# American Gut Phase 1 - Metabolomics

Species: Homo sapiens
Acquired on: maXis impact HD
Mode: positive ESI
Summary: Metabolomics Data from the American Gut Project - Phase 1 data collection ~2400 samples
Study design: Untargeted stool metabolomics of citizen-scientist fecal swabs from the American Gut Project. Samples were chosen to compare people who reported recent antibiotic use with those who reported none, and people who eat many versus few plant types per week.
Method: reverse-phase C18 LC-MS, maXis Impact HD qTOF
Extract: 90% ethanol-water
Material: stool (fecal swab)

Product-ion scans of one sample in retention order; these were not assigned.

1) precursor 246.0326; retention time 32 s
(97.0661,53)
(115.0768,47)
(130.0453,62)
(137.0596,60)
(163.0712,58)
(171.0084,78)
(184.0309,100)
(186.0137,78)
(200.1292,36)
(204.0220,62)
(209.0035,49)
(235.0833,51)

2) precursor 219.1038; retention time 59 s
(90.0530,33)
(100.0749,29)
(108.0441,41)
(118.1088,33)
(126.0340,36)
(136.0392,27)
(154.9629,30)
(175.0029,32)
(190.9976,24)
(195.9421,24)
(199.9821,25)
(202.1077,91)
(217.1060,100)
(219.1028,90)

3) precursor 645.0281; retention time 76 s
(175.0301,100)
(276.0410,45)
(301.9263,34)
(314.0671,34)
(331.9441,38)
(332.9792,60)
(363.9821,30)
(421.8757,34)
(457.1816,49)
(464.0559,49)
(529.0137,53)
(550.2367,53)
(626.3716,51)

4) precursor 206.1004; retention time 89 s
(118.0672,30)
(132.0819,14)
(135.1166,7)
(142.0718,7)
(143.0727,6)
(144.0470,6)
(144.0783,5)
(146.0595,71)
(147.0633,8)
(148.9470,6)
(159.0931,31)
(170.0620,7)
(188.0699,100)
(189.0695,6)

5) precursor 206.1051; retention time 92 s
(116.0606,3)
(118.0660,17)
(130.0656,3)
(140.0515,4)
(143.0726,8)
(144.0445,5)
(144.0795,6)
(146.0587,32)
(155.0611,3)
(159.0933,14)
(188.0699,100)
(189.0717,9)
(206.1036,5)

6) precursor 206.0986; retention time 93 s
(118.0651,3)
(132.0819,5)
(144.0815,9)
(146.0588,26)
(147.0634,5)
(159.0925,4)
(188.0701,100)
(189.0715,9)

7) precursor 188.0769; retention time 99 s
(117.0584,29)
(118.0644,29)
(119.9742,14)
(131.9666,15)
(141.9558,20)
(145.9329,17)
(146.0604,100)
(146.0820,18)
(159.9329,17)
(159.9707,17)
(163.9457,20)
(165.9824,31)
(181.9520,63)
(183.9939,31)

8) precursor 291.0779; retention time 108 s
(113.0043,7)
(159.0293,7)
(171.0923,7)
(173.9997,7)
(181.0791,7)
(216.9283,13)
(231.0572,6)
(231.0829,13)
(237.9887,7)
(246.9296,8)
(273.1492,7)
(289.0902,100)
(289.1780,26)
(291.0818,39)

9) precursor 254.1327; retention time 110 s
(89.0586,38)
(103.0184,5)
(103.0375,35)
(121.0885,15)
(124.0756,4)
(131.0724,24)
(133.0847,49)
(151.0993,13)
(177.1088,11)
(195.1220,7)
(207.0809,4)
(207.1221,24)
(235.1217,7)
(239.1488,100)

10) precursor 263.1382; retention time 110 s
(140.1009,4)
(165.9967,3)
(215.1961,4)
(261.1300,100)
(263.1352,30)

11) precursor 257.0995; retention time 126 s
(111.0940,4)
(126.0914,11)
(133.0754,6)
(149.0722,5)
(189.0225,4)
(191.0145,6)
(196.0947,6)
(206.1177,4)
(214.0052,5)
(215.0604,6)
(233.0087,4)
(239.1406,8)
(252.9516,4)
(257.0994,100)

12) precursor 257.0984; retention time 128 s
(137.1121,7)
(150.9811,7)
(173.0545,6)
(173.1020,7)
(179.0655,9)
(194.1113,10)
(203.0179,6)
(235.0484,6)
(236.0984,10)
(238.1284,6)
(240.0647,7)
(241.1120,9)
(253.0376,6)
(257.0977,100)

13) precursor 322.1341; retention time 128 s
(105.0664,5)
(171.1429,6)
(207.0544,8)
(232.1019,5)
(232.1416,5)
(257.1398,5)
(259.0131,6)
(262.1358,7)
(277.0956,6)
(302.1033,5)
(303.1418,13)
(319.1343,7)
(320.1371,100)
(322.1360,17)

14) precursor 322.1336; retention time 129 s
(261.1327,6)
(262.1338,6)
(319.1403,4)
(320.1398,100)
(322.1333,15)

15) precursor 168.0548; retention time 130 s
(84.9613,4)
(89.0571,7)
(97.0641,5)
(108.9633,5)
(125.9600,5)
(126.0134,7)
(126.0429,12)
(126.9517,5)
(139.0530,19)
(141.9849,7)
(148.0553,9)
(155.0494,5)
(159.0318,5)
(168.0549,100)

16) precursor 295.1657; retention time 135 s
(76.0424,9)
(83.0501,9)
(85.0623,8)
(133.0753,15)
(158.0751,8)
(166.0797,12)
(195.1130,22)
(207.0776,12)
(213.0493,8)
(249.0896,10)
(255.0794,8)
(276.1384,8)
(277.0582,8)
(295.1684,100)

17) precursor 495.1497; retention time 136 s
(132.9780,6)
(171.0775,5)
(223.0717,6)
(239.8929,7)
(281.0433,7)
(352.1319,6)
(369.1614,7)
(375.1948,12)
(375.2299,7)
(411.4280,11)
(417.2137,6)
(428.2660,8)
(493.1317,8)
(495.1470,100)

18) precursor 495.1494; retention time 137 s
(118.0009,6)
(137.1060,6)
(146.0773,6)
(168.1498,6)
(239.1259,7)
(249.0551,6)
(277.0010,8)
(373.1562,7)
(408.9493,7)
(422.1689,8)
(424.1024,8)
(461.9405,7)
(493.1751,15)
(495.1505,100)

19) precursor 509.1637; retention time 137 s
(193.0432,9)
(195.0580,16)
(196.2041,7)
(215.0916,7)
(251.1235,9)
(269.0065,8)
(277.1379,7)
(340.0732,8)
(371.1675,7)
(397.1229,8)
(418.0485,10)
(445.1672,8)
(507.1818,9)
(509.1656,100)

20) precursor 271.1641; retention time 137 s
(95.0493,4)
(101.0098,9)
(101.0576,4)
(103.0761,6)
(154.0857,5)
(165.0568,6)
(172.9327,5)
(174.8991,5)
(182.0948,8)
(208.9426,6)
(225.1217,5)
(229.0484,7)
(269.2437,7)
(271.1653,100)

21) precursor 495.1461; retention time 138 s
(130.9766,8)
(139.0750,9)
(180.0909,8)
(207.0473,7)
(222.9339,8)
(243.1244,7)
(323.1033,8)
(375.1884,15)
(415.1976,18)
(421.1000,8)
(439.0877,17)
(493.1808,7)
(493.2395,10)
(495.1471,100)

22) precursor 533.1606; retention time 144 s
(81.0228,8)
(264.0649,10)
(284.0654,9)
(297.1295,11)
(321.1232,11)
(436.0544,8)
(437.2357,100)
(439.2417,10)
(441.2461,8)
(453.2029,11)
(467.2494,8)
(516.6258,8)
(531.2126,23)
(533.1619,32)

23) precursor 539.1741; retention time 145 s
(195.0232,3)
(222.9917,5)
(314.9279,4)
(329.1681,3)
(361.1135,4)
(393.1208,3)
(419.2278,11)
(460.2408,3)
(521.2433,3)
(532.2904,3)
(536.2281,3)
(537.1882,4)
(537.2394,3)
(539.1763,100)

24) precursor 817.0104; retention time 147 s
(163.0163,4)
(198.9941,4)
(203.0090,4)
(219.9837,4)
(222.0223,4)
(223.0183,4)
(238.9815,9)
(318.0151,4)
(419.0020,100)
(420.0083,15)
(421.0019,78)
(422.0067,11)
(423.0042,22)
(424.0164,6)

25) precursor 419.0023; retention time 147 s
(127.0394,70)
(180.9847,45)
(182.9969,84)
(200.9872,70)
(221.0138,100)
(223.0175,53)
(236.9722,47)
(295.0881,59)
(319.9963,45)
(327.0054,77)
(327.1462,45)
(344.1635,45)
(403.1590,53)
(412.0583,52)

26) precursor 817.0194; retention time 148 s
(172.0847,7)
(195.0012,8)
(238.9856,13)
(325.1766,7)
(332.0890,10)
(349.9005,9)
(384.0985,10)
(419.0061,100)
(421.0011,48)
(422.9952,20)
(520.0578,11)
(540.6417,9)
(565.2614,8)
(787.4122,7)

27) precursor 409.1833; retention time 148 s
(379.1486,2)
(407.1899,54)
(409.1832,100)

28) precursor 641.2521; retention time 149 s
(89.0592,17)
(133.0853,27)
(156.0106,12)
(177.1108,12)
(221.1404,4)
(271.0318,18)
(371.2274,100)
(372.2296,19)

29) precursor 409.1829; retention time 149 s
(349.1808,14)
(407.1877,100)
(409.1837,46)

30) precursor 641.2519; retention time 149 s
(89.0597,17)
(133.0846,23)
(156.0098,10)
(177.1106,11)
(271.0316,16)
(371.2273,100)
(372.2313,18)
(373.2329,3)

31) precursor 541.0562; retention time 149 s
(156.0111,57)
(157.0151,5)
(158.0035,3)
(271.0320,100)
(272.0349,14)
(273.0274,8)

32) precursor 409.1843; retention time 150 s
(349.1832,12)
(407.1888,100)
(409.1866,13)

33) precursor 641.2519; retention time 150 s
(89.0595,16)
(133.0850,33)
(134.0899,4)
(156.0109,8)
(177.1114,8)
(271.0296,13)
(327.2021,3)
(371.2268,100)
(372.2314,24)
(373.2306,4)

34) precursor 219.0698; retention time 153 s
(108.0361,8)
(126.0411,9)
(130.0098,6)
(139.0521,12)
(140.0552,7)
(148.0445,9)
(155.0434,7)
(160.9172,10)
(161.0663,26)
(168.0508,13)
(177.0594,8)
(181.0629,13)
(190.0728,19)
(219.0682,100)

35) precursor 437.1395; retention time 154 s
(150.0526,7)
(223.0257,7)
(247.0816,12)
(251.0755,9)
(291.1089,7)
(298.0926,8)
(344.9973,7)
(379.1387,13)
(384.2023,8)
(411.0376,7)
(411.9714,7)
(419.2263,7)
(435.2208,60)
(437.1400,100)

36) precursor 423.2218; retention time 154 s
(305.1525,5)
(363.1633,18)
(364.1676,4)
(421.1046,4)
(421.1676,100)
(423.2206,27)

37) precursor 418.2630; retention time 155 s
(89.0616,48)
(103.0366,100)
(133.0849,46)
(134.0933,25)
(147.0675,28)
(177.1133,57)
(178.1166,23)
(191.0936,29)
(353.1771,34)
(363.1629,72)
(399.1841,58)
(400.1911,31)
(416.2141,38)
(416.2556,22)

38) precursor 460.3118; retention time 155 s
(89.0611,10)
(133.0854,41)
(134.0863,8)
(177.1134,28)
(180.1052,8)
(191.0855,8)
(192.0770,7)
(221.1532,8)
(263.9106,10)
(380.1468,7)
(380.1735,8)
(415.2552,58)
(457.7012,7)
(460.3107,100)

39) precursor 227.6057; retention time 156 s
(98.1333,10)
(145.0161,15)
(148.0561,16)
(161.0661,59)
(163.0293,14)
(174.0743,18)
(181.0384,25)
(181.0704,9)
(183.0786,63)
(189.0451,16)
(196.0849,9)
(205.0537,11)
(205.0901,100)
(207.0553,38)

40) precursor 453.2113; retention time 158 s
(393.2092,12)
(451.2150,100)
(453.2145,10)

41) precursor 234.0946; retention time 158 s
(139.0523,13)
(146.0396,23)
(148.0571,10)
(152.0622,17)
(159.0491,8)
(160.0450,9)
(161.0643,14)
(171.1306,9)
(176.9344,8)
(183.0797,52)
(196.0833,15)
(205.0906,22)
(210.0703,12)
(234.0955,100)

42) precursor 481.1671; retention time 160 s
(149.0384,3)
(158.1190,3)
(180.1007,8)
(197.0175,3)
(221.0692,8)
(230.0729,3)
(249.0530,3)
(354.0984,3)
(422.1843,3)
(423.1553,4)
(423.2214,5)
(439.0812,3)
(479.2433,11)
(481.1621,100)

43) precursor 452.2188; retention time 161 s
(208.0982,8)
(227.1165,6)
(265.1015,7)
(305.1619,5)
(320.0937,7)
(322.1523,6)
(331.1793,5)
(371.2285,6)
(385.7220,7)
(393.2084,57)
(394.2213,11)
(449.6953,9)
(450.2389,13)
(452.2205,100)

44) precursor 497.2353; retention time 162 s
(154.0840,1)
(495.2396,43)
(497.2354,100)

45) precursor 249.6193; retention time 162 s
(126.0439,9)
(139.0525,15)
(145.0173,15)
(161.0642,35)
(163.0279,31)
(174.0742,12)
(183.0750,49)
(189.0431,39)
(193.0659,10)
(196.0904,9)
(205.0915,46)
(207.0538,40)
(227.1042,100)
(233.0686,47)

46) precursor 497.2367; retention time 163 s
(437.2338,7)
(495.2401,100)
(497.2366,77)

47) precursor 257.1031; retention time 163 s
(89.0636,27)
(134.0297,16)
(138.0316,25)
(147.0377,38)
(160.0453,31)
(183.0747,19)
(204.0769,23)
(205.0230,18)
(206.0114,15)
(233.0438,18)
(235.0929,20)
(249.0409,39)
(252.9899,16)
(257.1027,100)

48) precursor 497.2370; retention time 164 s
(437.2365,13)
(495.2415,100)
(497.2388,15)

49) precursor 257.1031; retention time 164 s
(138.0307,26)
(139.0507,35)
(174.0720,53)
(176.9828,34)
(183.0751,45)
(204.0070,25)
(205.0198,28)
(205.0896,40)
(227.1066,26)
(231.0221,34)
(234.0762,27)
(249.0403,31)
(251.0801,32)
(257.1040,100)

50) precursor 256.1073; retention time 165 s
(152.0590,7)
(160.0421,7)
(161.0654,23)
(168.0399,11)
(178.9973,7)
(182.0617,11)
(183.0784,36)
(203.0745,8)
(205.0919,16)
(222.1127,7)
(227.1096,10)
(234.0982,14)
(239.1372,7)
(256.1082,100)

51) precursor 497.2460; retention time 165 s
(437.2358,11)
(495.2414,100)
(497.2409,8)

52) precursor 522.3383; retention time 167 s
(89.0595,49)
(133.0854,50)
(177.1118,22)
(221.1378,7)
(309.1907,3)
(503.3061,100)
(504.3087,24)
(505.3100,6)
(520.3331,93)
(522.3398,5)

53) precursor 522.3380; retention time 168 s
(87.0433,4)
(89.0593,48)
(133.0855,47)
(177.1118,21)
(221.1381,6)
(265.1654,3)
(309.1909,3)
(503.3061,100)
(504.3103,21)
(505.3101,5)
(520.3323,91)
(522.3386,4)

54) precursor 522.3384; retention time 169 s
(87.0442,4)
(89.0594,48)
(133.0854,50)
(134.0894,3)
(177.1118,23)
(221.1380,8)
(265.1632,4)
(309.1925,3)
(503.3061,100)
(504.3092,22)
(505.3118,6)
(520.3327,93)
(522.3380,5)

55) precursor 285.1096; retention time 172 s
(89.0583,21)
(102.8904,15)
(129.0335,11)
(146.0439,25)
(156.0130,17)
(168.0516,20)
(181.0594,15)
(183.0770,19)
(190.0657,17)
(203.0753,23)
(210.1143,18)
(225.0858,20)
(234.0903,17)
(285.1101,100)

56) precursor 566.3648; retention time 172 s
(89.0593,32)
(133.0858,32)
(177.1120,13)
(221.1377,4)
(547.3325,65)
(548.3351,15)
(549.3391,4)
(564.3588,100)
(566.3642,6)

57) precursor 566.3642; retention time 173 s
(89.0594,26)
(133.0855,28)
(177.1117,13)
(221.1381,4)
(265.1640,3)
(547.3320,63)
(548.3359,16)
(549.3397,4)
(564.3588,100)
(566.3644,6)

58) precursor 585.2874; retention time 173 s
(525.2858,6)
(583.2938,83)
(585.2887,100)

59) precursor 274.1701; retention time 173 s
(87.0441,13)
(89.0609,97)
(108.9729,11)
(131.9707,11)
(133.0828,100)
(146.0820,24)
(155.1000,41)
(165.0047,16)
(177.1058,18)
(185.0123,11)
(221.1365,33)
(235.9558,12)
(237.0541,14)
(250.0174,17)

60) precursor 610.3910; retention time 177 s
(87.0434,3)
(89.0592,32)
(133.0853,32)
(177.1113,12)
(591.3588,44)
(592.3636,11)
(593.3618,3)
(608.3856,100)
(610.3918,7)
